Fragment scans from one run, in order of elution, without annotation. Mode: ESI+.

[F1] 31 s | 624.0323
622.0289 999
540.0044 167
558.0156 52
477.9883 47
393.9708 40
455.9875 34
475.9936 33
624.0315 28
415.9730 28
413.9750 22
541.0087 20
333.9508 17
331.9526 16
289.9430 16
287.9451 16
351.9594 15
269.9377 15
353.9532 14

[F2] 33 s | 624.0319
622.0289 999
540.0063 127
477.9892 63
393.9702 43
558.0161 41
455.9851 32
624.0330 28
475.9927 28
413.9761 26
415.9730 24
289.9414 17
541.0076 16
351.9594 15
331.9547 14

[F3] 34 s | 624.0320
622.0292 999
540.0059 155
477.9893 73
393.9708 46
558.0143 45
475.9914 40
455.9857 39
413.9770 29
541.0082 28
624.0338 26
415.9729 20
351.9596 19
331.9542 19
457.9839 15
269.9365 14
289.9430 12
125.9919 10
290.9295 10

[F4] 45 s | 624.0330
622.0292 999
540.0054 125
477.9884 49
558.0162 36
455.9858 29
413.9771 25
393.9703 23
331.9531 22
475.9931 21
415.9707 19
541.0114 15
624.0353 15
291.9384 10

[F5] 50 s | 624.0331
622.0293 999
540.0048 134
477.9890 61
475.9933 47
558.0159 42
393.9708 39
455.9874 31
624.0341 28
413.9765 20
331.9539 17
289.9429 17
415.9734 16
541.0068 15
351.9612 14
395.9659 14
274.9285 10

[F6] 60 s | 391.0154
149.0235 999
150.0233 311
263.9555 121
250.8964 112
73.0302 111
167.0413 111
327.1560 109
365.1927 108
308.9924 103
211.7931 91
153.0568 86
208.9590 86
329.1667 86
376.1952 86
139.9545 85
330.1683 85
274.8654 83
286.9247 83

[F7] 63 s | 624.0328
622.0291 999
540.0049 146
558.0143 60
477.9886 59
475.9935 42
393.9715 37
455.9875 33
331.9532 24
624.0326 23
541.0063 18
413.9762 18
289.9445 16
415.9713 14
351.9611 13
353.9537 11
311.9473 11

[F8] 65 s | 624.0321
622.0288 999
540.0051 140
477.9894 57
558.0159 40
393.9686 32
475.9946 28
455.9849 26
415.9742 20
541.0071 19
624.0335 19
413.9752 17
351.9583 16
331.9531 14
559.0193 11
416.9592 11

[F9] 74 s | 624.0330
622.0293 999
540.0060 155
477.9893 57
558.0162 48
393.9693 40
475.9913 39
624.0341 31
455.9882 28
413.9734 28
415.9709 24
331.9547 22
351.9579 20
541.0109 18
289.9451 17
269.9362 14
411.9801 12
373.9599 12
290.9271 11

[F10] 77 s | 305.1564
305.1575 999
253.8776 134
173.9837 127
253.9536 125
166.9559 120
130.0865 112
209.8681 107
168.9886 105
254.1374 105
153.1258 102
169.0168 100
95.0835 97
105.0062 97
197.9645 97
176.9354 95
177.1655 95
225.0917 94
286.1779 92

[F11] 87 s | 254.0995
172.0955 999
173.0976 262
169.9279 129
186.1208 103
149.9106 96
130.0253 95
147.0838 90
179.9198 90
192.9180 89
93.0671 86
107.0859 86
132.9267 85
145.0083 85
209.9804 84
188.9109 78
97.1045 77
112.0735 77
181.9841 75

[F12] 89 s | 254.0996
172.0955 999
172.1324 199
186.1117 191
195.9104 132
112.0751 110
181.9922 102
185.9284 101
126.0889 96
159.0862 96
109.9226 93
229.0726 92
118.9194 90
121.0664 89
182.0941 87
197.8164 86
159.0385 84
229.9248 84
101.0573 83

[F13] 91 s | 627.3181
627.3171 999
624.0347 432
625.0370 281
479.9830 136
172.0923 123
569.3039 119
542.0157 114
263.1296 107
500.7895 104
360.3806 100
474.4206 96
354.0128 92
160.0881 88
542.3187 88
433.9901 86
356.0729 85
582.4373 85
361.0073 84

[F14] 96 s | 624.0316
622.0291 999
540.0070 143
477.9895 54
558.0118 48
475.9915 35
455.9862 28
624.0325 27
413.9764 24
393.9733 23
331.9532 22
415.9717 21
351.9586 20
541.0083 19
289.9435 14
311.9453 13
457.9830 13
269.9360 12
125.9911 11

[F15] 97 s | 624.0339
622.0289 999
540.0055 130
477.9892 52
558.0151 42
475.9937 38
393.9700 33
455.9861 25
413.9749 24
415.9718 23
331.9527 20
624.0323 20
351.9581 18
541.0079 17
289.9430 15

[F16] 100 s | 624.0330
622.0289 999
540.0049 124
477.9875 55
558.0167 44
393.9698 32
475.9936 32
455.9861 27
624.0330 24
415.9730 24
331.9530 22
413.9761 21
541.0080 17
289.9418 16
351.9602 16
373.9639 15
287.9478 11
290.9274 11
457.9830 10

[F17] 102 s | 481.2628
481.2623 999
172.0965 188
219.1371 177
306.9429 153
424.0961 126
175.1209 107
252.1411 106
54.0457 104
100.9997 104
180.2132 104
289.1379 104
475.9933 102
185.9988 101
270.9807 101
446.1827 101
464.1504 101
181.0842 99
317.0936 95

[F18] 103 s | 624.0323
622.0289 999
540.0057 124
477.9886 55
558.0178 41
475.9916 34
413.9781 30
393.9705 27
624.0315 27
455.9857 27
415.9720 26
541.0075 20
351.9625 15
457.9830 15
331.9537 14
289.9429 14
353.9556 13
395.9661 10
478.9879 10

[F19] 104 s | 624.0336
622.0294 999
540.0060 127
477.9898 66
558.0166 45
455.9890 37
393.9712 36
475.9940 33
413.9765 32
331.9520 29
541.0069 27
624.0327 25
415.9734 21
290.9252 16
329.9579 15
289.9436 14
269.9362 14
351.9594 13
333.9463 12

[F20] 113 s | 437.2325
437.2365 999
331.2149 149
310.2183 142
183.0206 140
392.0664 140
247.0621 130
266.1627 130
375.2283 126
276.9324 123
177.1019 121
169.0144 117
283.0758 117
253.0769 116
278.1610 112
216.8947 110
249.1238 110
159.0811 108
190.1094 108

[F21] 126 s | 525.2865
525.2870 999
478.1907 136
469.0716 131
239.0255 127
301.1342 127
383.2298 122
317.0549 118
419.7399 118
233.0582 114
339.1632 114
320.0172 111
291.1732 109
366.9310 107
411.0418 105
522.2103 104
158.9484 102
435.1879 102
365.0410 100

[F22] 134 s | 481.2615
481.2611 999
271.1380 108
268.1148 105
416.4476 96
436.2085 90
249.1083 89
251.1644 89
172.0923 86
252.1230 86
344.1232 81
240.0943 80
365.1663 79
231.1472 77
242.1426 77
173.0935 76
203.1527 76
381.2050 76
196.8977 75

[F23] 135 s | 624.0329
622.0290 999
540.0038 113
477.9893 47
558.0171 45
415.9716 35
475.9921 32
393.9707 30
413.9768 28
624.0331 23
455.9866 23
541.0104 19
331.9546 16
351.9606 14
290.9306 13
291.9386 13
287.9468 12
245.9399 11
125.9923 10

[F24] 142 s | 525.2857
525.2881 999
172.0974 113
523.3959 88
254.1026 85
107.0447 80
130.0819 80
321.1308 80
230.9445 79
439.1649 77
128.9508 74
148.1585 72
387.2088 72
147.0380 69
250.0879 69
350.8556 68
377.0478 68
403.1444 68
310.1587 65

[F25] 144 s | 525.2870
525.2885 999
130.0932 105
276.9456 105
254.1001 100
172.1021 96
316.7750 96
293.0686 89
250.8901 88
113.0688 86
293.2081 86
208.7809 85
268.1185 85
324.1658 85
387.2283 85
237.0257 84
112.0735 82
185.0809 82
249.1081 82

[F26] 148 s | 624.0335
622.0287 999
540.0054 118
477.9896 58
558.0148 50
393.9684 45
475.9930 43
624.0334 40
455.9876 34
413.9754 31
331.9530 25
415.9738 24
457.9844 20
541.0047 17
351.9618 16
269.9377 14
329.9570 14
290.9303 12
289.9413 11

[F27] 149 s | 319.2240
278.0214 999
308.0320 991
260.0111 889
290.0206 575
245.9948 315
227.9854 256
248.0098 171
215.0351 163
186.0062 158
230.0002 129
215.9855 112
153.9826 89
183.0058 72
260.9930 72
197.9750 60
197.0184 49
230.0453 49
213.0135 48

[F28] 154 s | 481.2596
481.2617 999
315.1957 122
172.0970 103
102.0914 87
200.9938 81
464.4633 74
341.2089 73
382.4012 70
150.1347 69
194.0601 69
333.0408 69
162.9808 68
145.0564 66
185.9176 65
317.2070 64
388.2894 64
422.3910 64
205.0810 63

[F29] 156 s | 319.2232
308.0320 999
278.0204 725
260.0099 659
290.0215 519
245.9955 358
248.0125 172
215.0354 147
229.9990 141
227.9839 132
186.0088 108
260.9961 95
201.0162 68
167.0096 67
215.9816 50
202.0006 48
183.0057 45
319.2218 44
216.0193 41

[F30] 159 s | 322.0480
308.0324 999
260.0103 880
278.0210 749
290.0211 688
322.0477 452
245.9945 393
227.9844 200
248.0097 182
215.0338 175
230.0000 156
279.0265 75
309.0341 75
216.0186 71
261.0019 66
186.0070 61
183.0084 61
197.9746 59
153.9804 55

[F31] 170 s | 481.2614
481.2612 999
461.4315 125
462.4270 114
409.1945 106
345.2381 105
133.0737 103
198.0236 103
343.2190 102
385.2719 101
300.1763 99
109.1023 96
366.1588 96
245.0747 93
479.4482 93
363.0275 92
162.9912 91
113.0416 86
234.1400 86

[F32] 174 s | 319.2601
308.0324 999
278.0211 785
260.0115 702
290.0215 509
245.9950 280
227.9846 247
248.0130 168
215.0340 140
230.0005 112
186.0078 98
201.0188 72
215.9819 62
216.0189 59
167.0109 52
260.9952 50
153.9813 49
183.0070 40
202.0002 40

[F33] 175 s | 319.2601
308.0323 999
278.0217 839
290.0216 759
260.0105 698
245.9962 297
230.0013 171
227.9838 168
248.0105 128
215.0338 123
215.9845 74
201.0176 72
153.9809 60
186.0081 56
216.0164 45
230.9826 44
260.9972 43
185.0224 35
234.0260 34

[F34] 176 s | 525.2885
525.2896 999
163.1536 96
184.8897 93
423.0740 87
522.5992 81
167.0409 80
460.8126 80
421.1015 77
135.0761 75
283.2625 75
344.8430 74
457.1757 73
151.1460 72
483.3559 72
278.9478 71
321.3096 71
167.1797 70
264.2630 69

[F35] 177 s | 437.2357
437.2351 999
139.1095 82
149.1307 67
193.1559 65
203.0425 60
184.8876 57
78.8745 54
133.9281 54
153.0941 52
161.1313 52
405.3115 51
297.0985 50
210.8920 49
213.0423 49
298.9550 49
319.2535 49
148.9778 48
389.2620 48

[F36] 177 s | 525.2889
525.2888 999
109.1018 91
439.3492 76
506.4556 71
242.8548 68
425.2562 67
170.0007 63
245.2272 63
280.9867 63
148.9816 62
175.1423 62
355.0276 62
373.1872 62
442.4085 62
270.3141 61
272.9389 61
172.0961 60
316.0367 60

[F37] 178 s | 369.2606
369.2612 999
182.8920 147
135.1178 115
179.0972 115
215.0373 112
263.2333 110
142.9787 108
180.9669 108
349.1384 108
106.8641 107
223.1697 107
213.0075 103
97.0988 101
119.0962 100
198.8918 100
214.0998 100
286.0642 100
125.0934 98

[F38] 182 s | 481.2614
481.2629 999
95.0879 98
301.1574 79
246.2369 72
349.2053 66
185.8800 65
209.1895 64
479.2417 64
126.9701 63
145.0996 61
462.4366 61
245.2242 60
256.2050 59
262.0221 59
433.4028 59
441.2847 59
362.3122 58
380.3910 57

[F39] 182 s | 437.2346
437.2366 999
203.0358 120
184.8889 118
435.2320 74
218.8670 72
423.4219 70
139.1119 66
149.0215 66
296.3179 66
434.3410 66
113.1029 64
109.0970 63
312.9594 63
377.3422 62
194.0771 61
210.0558 61
313.1704 60
340.8754 60

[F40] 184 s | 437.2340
437.2359 999
184.8895 263
155.0184 108
268.3045 102
309.1448 101
97.0733 96
229.0578 96
403.0613 96
141.0244 95
271.0171 93
149.1315 92
185.0785 91
263.7042 91
292.2156 91
333.1718 91
301.2131 89
179.9814 88
255.0901 86

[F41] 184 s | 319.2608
308.0330 999
260.0109 797
278.0226 727
290.0214 719
245.9958 349
248.0091 209
215.0338 192
227.9849 181
230.0009 157
186.0071 113
197.9739 85
230.9869 83
153.9810 72
290.0649 68
216.0164 60
215.9832 48
183.0093 43
201.0191 42

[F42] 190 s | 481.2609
481.2616 999
120.0515 76
165.1631 75
177.0518 74
123.1201 73
171.0232 71
419.3774 69
184.8851 68
239.1607 68
141.0880 67
172.0933 67
167.1384 65
384.8151 65
229.1388 63
338.2120 63
254.0995 62
345.1971 60
465.3463 60

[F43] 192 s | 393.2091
158.9931 999
174.9889 983
173.0096 934
189.0059 932
393.2085 895
170.9948 754
199.0008 630
185.0090 628
184.9836 593
313.1659 495
167.0358 493
142.9991 487
199.0255 477
156.9793 467
130.9994 461
116.9742 447
367.1995 432
209.0840 416

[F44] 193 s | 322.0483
308.0318 999
278.0212 793
290.0213 671
260.0115 637
322.0473 429
245.9950 298
229.9990 177
227.9850 174
215.0348 159
248.0110 159
186.0064 91
215.9848 73
201.0179 66
291.0242 59
230.9823 58
261.0011 57
216.0182 55
153.9803 54

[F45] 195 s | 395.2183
393.2104 999
170.9954 604
174.9892 597
189.0043 411
116.9716 373
184.9844 355
173.0115 320
187.0034 304
213.0413 279
158.9947 268
115.9644 257
143.0029 255
157.0150 250
191.0032 246
126.9675 243
331.1800 237
209.0864 235
199.0013 230

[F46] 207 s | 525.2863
525.2877 999
212.1031 141
234.9099 134
95.0839 132
184.8954 128
253.1372 128
220.8444 122
119.9710 120
409.0976 116
315.2630 114
133.9648 112
189.8630 112
295.9686 112
444.9831 112
227.0375 108
301.8245 108
227.0914 106
272.9019 106

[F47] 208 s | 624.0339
622.0289 999
540.0071 150
477.9890 67
393.9684 53
558.0157 39
475.9932 35
624.0342 31
413.9753 30
455.9904 27
351.9596 21
287.9436 19
457.9794 18
415.9734 18
541.0081 18
246.9173 16
269.9372 15
292.9221 14
329.9548 14

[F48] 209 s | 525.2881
525.2867 999
425.1493 124
346.7872 116
287.8688 108
226.1040 90
324.7929 90
521.7427 86
148.9801 85
218.1146 85
155.0382 81
461.4697 81
299.2470 80
254.0806 78
523.2967 78
140.1453 77
225.0829 77
445.9230 75
162.9911 74

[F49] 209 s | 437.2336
437.2345 999
189.0086 114
235.9500 112
231.9096 105
156.9798 103
261.2180 103
275.8026 103
246.0714 100
175.1290 97
172.9759 92
170.9427 91
304.7289 91
350.7820 89
184.8892 88
278.7817 88
205.1552 86
215.0954 86
252.9318 86

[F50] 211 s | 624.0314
622.0289 999
540.0063 132
558.0163 70
477.9886 55
393.9689 38
475.9941 33
455.9861 28
624.0405 24
541.0073 24
413.9741 20
289.9420 19
415.9711 16
331.9532 15
290.9257 14
395.9648 12
373.9652 12
351.9641 12
269.9359 11

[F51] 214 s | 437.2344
437.2361 999
217.8884 107
344.9977 107
118.0712 102
202.8966 102
264.1593 101
302.1284 101
345.0605 99
201.9843 96
284.0869 96
188.9930 95
245.9871 95
226.9536 93
372.1775 90
140.9677 87
170.1405 86
159.9674 85
344.2744 85

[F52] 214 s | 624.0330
622.0289 999
540.0071 130
477.9889 70
393.9703 44
558.0178 41
624.0351 33
455.9870 31
541.0051 27
475.9899 23
331.9545 22
415.9756 21
289.9420 21
351.9605 20
413.9734 19
329.9682 18
353.9518 14
291.9389 13
333.9513 12

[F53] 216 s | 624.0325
622.0284 999
540.0057 103
477.9901 49
558.0157 48
393.9695 33
475.9932 32
624.0303 31
455.9862 29
541.0042 23
415.9721 21
331.9552 21
333.9467 15
395.9631 14
125.9888 13
245.9378 13
478.9904 12
309.9576 12
413.9742 11

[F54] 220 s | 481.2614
481.2617 999
339.3793 127
478.7996 127
340.4055 110
342.1938 110
176.9170 106
248.8261 98
307.2220 98
349.8626 98
197.0819 95
187.9942 94
333.7089 94
264.0076 92
295.1929 92
433.0964 91
330.8898 89
230.9237 88
302.8822 86

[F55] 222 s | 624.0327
622.0295 999
540.0057 128
477.9883 74
475.9928 54
558.0153 41
393.9703 40
415.9702 37
413.9768 30
624.0350 30
455.9840 26
541.0096 24
289.9436 20
353.9543 19
351.9571 17
269.9358 17
331.9535 15
456.9922 13
391.9731 13

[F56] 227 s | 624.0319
622.0288 999
540.0053 158
477.9888 69
393.9698 51
455.9885 43
558.0169 43
331.9538 37
475.9931 35
415.9757 32
413.9780 31
541.0046 27
624.0322 26
351.9591 19
333.9487 19
457.9770 17
353.9531 16
247.9327 14
290.9248 14

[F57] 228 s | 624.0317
622.0289 999
540.0058 136
477.9879 54
558.0153 45
475.9929 34
541.0052 24
331.9519 23
624.0316 21
415.9734 18
393.9704 17
351.9575 16
455.9874 16
413.9730 14
289.9449 14
290.9260 12
287.9456 12
247.9301 11

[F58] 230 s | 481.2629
481.2612 999
459.1296 125
402.7577 121
439.4693 113
235.9559 108
105.1203 106
190.1259 105
319.0470 105
356.9286 105
365.7665 105
436.2582 103
310.8524 101
332.9320 101
326.2236 100
349.2231 100
386.0521 100
378.2997 98
322.0329 97

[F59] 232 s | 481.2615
481.2619 999
313.2005 140
210.9148 132
214.9140 127
472.2668 124
360.7240 122
256.0455 120
231.9154 119
156.8886 117
218.9371 117
290.9322 114
342.7932 112
242.9505 109
359.0384 106
206.9240 103
457.6682 103
186.9244 101
232.9297 101

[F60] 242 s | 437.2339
437.2323 999
141.9566 171
201.8683 154
113.9732 119
144.0715 118
234.8884 114
431.7237 111
182.0780 109
328.9073 108
269.9347 106
308.9453 106
321.3555 106
366.8013 106
170.9218 104
205.9900 104
320.9674 104
219.8727 103
334.8607 103

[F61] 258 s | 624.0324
622.0293 999
540.0052 142
477.9904 50
558.0161 46
475.9920 38
393.9705 31
413.9755 30
455.9883 24
624.0341 24
331.9517 23
415.9731 18
541.0083 17
457.9805 15
351.9581 14
289.9414 14
333.9473 11
269.9360 11
291.9351 11

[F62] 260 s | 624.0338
622.0287 999
540.0052 135
477.9890 53
558.0171 43
393.9704 38
475.9916 36
624.0323 30
455.9870 24
331.9524 24
415.9726 17
541.0107 13
351.9592 13
413.9772 12
269.9358 12
289.9427 12

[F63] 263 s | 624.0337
622.0295 999
540.0056 132
477.9890 55
558.0173 42
393.9705 37
624.0333 34
475.9921 33
413.9745 28
351.9572 28
455.9875 26
289.9431 21
415.9695 21
541.0063 18
331.9538 18
287.9485 15
373.9633 15
394.9731 12
353.9557 11

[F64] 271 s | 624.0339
622.0288 999
540.0049 119
477.9899 60
475.9927 44
558.0145 41
455.9854 38
393.9702 37
413.9778 26
624.0365 25
541.0131 20
415.9710 20
351.9583 19
331.9546 18
457.9793 16
291.9383 14
289.9431 13
287.9468 11

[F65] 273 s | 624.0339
622.0292 999
540.0052 143
477.9881 64
558.0173 45
393.9703 35
475.9928 33
624.0328 31
455.9861 28
413.9776 25
541.0061 23
415.9724 19
351.9591 18
457.9825 17
331.9535 16
478.9905 14
373.9613 13
289.9436 12

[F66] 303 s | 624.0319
622.0291 999
540.0056 134
477.9880 57
558.0162 40
455.9862 34
475.9927 31
413.9756 30
393.9713 28
415.9707 27
331.9520 23
624.0320 20
541.0067 19
373.9639 14
351.9614 14
289.9409 13
457.9865 12
309.9500 11
353.9545 11

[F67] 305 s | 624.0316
622.0291 999
540.0054 133
477.9894 66
558.0173 49
393.9700 47
475.9930 33
624.0321 32
415.9718 29
455.9860 28
413.9759 26
541.0072 20
331.9549 18
351.9593 16
291.9384 13
353.9552 12
289.9421 11

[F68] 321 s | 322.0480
308.0321 999
278.0210 876
290.0202 729
260.0111 710
322.0489 558
245.9946 337
227.9846 230
248.0107 189
215.0335 132
230.0002 124
230.9824 97
186.0068 94
215.9825 75
309.0358 70
167.0097 65
201.0173 63
216.0191 56
276.0094 54

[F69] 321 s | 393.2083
393.2084 999
149.0225 819
150.0227 206
373.9547 120
328.8784 112
113.9922 108
331.0195 104
311.1671 102
307.1508 99
97.9643 98
188.0566 97
131.0631 92
285.1699 92
143.9999 91
258.9928 91
187.0575 88
343.8169 87
154.9439 85

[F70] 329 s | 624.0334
622.0292 999
540.0065 113
477.9897 59
558.0157 46
413.9763 32
455.9867 31
475.9930 30
393.9716 27
415.9716 25
351.9609 24
624.0313 22
541.0057 22
331.9531 20
291.9353 14
125.9928 14
287.9445 14
353.9556 13
329.9569 11

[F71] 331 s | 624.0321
622.0289 999
540.0048 119
477.9891 58
558.0151 41
455.9881 32
415.9701 29
624.0325 29
393.9697 29
331.9532 27
475.9933 25
541.0064 23
413.9749 23
351.9603 20
457.9818 14
274.9330 14
289.9417 13
353.9552 13
269.9371 13

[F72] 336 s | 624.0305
622.0290 999
540.0056 107
477.9889 57
558.0151 41
624.0320 39
393.9692 35
475.9933 35
415.9734 24
413.9748 23
331.9552 22
455.9879 20
289.9425 19
541.0053 18
351.9589 15
478.9908 10

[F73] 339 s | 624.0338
622.0291 999
540.0046 147
477.9883 61
558.0175 48
475.9931 37
393.9694 36
455.9865 31
624.0336 27
415.9724 26
541.0102 23
413.9757 23
331.9547 21
351.9583 14
125.9902 13
287.9457 13
349.9627 13
353.9564 12
290.9241 12

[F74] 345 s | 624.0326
622.0292 999
540.0048 128
477.9892 65
475.9926 45
558.0150 44
393.9713 39
455.9865 37
415.9712 27
624.0309 26
351.9596 25
331.9535 24
413.9766 23
541.0106 22
289.9450 16
333.9465 12
353.9547 11
290.9241 11
291.9362 11

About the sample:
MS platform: maXis
Run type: blank
Data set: Cave Bacteria Metabolic Profiling
Keywords: Cave Bacteria
Accession: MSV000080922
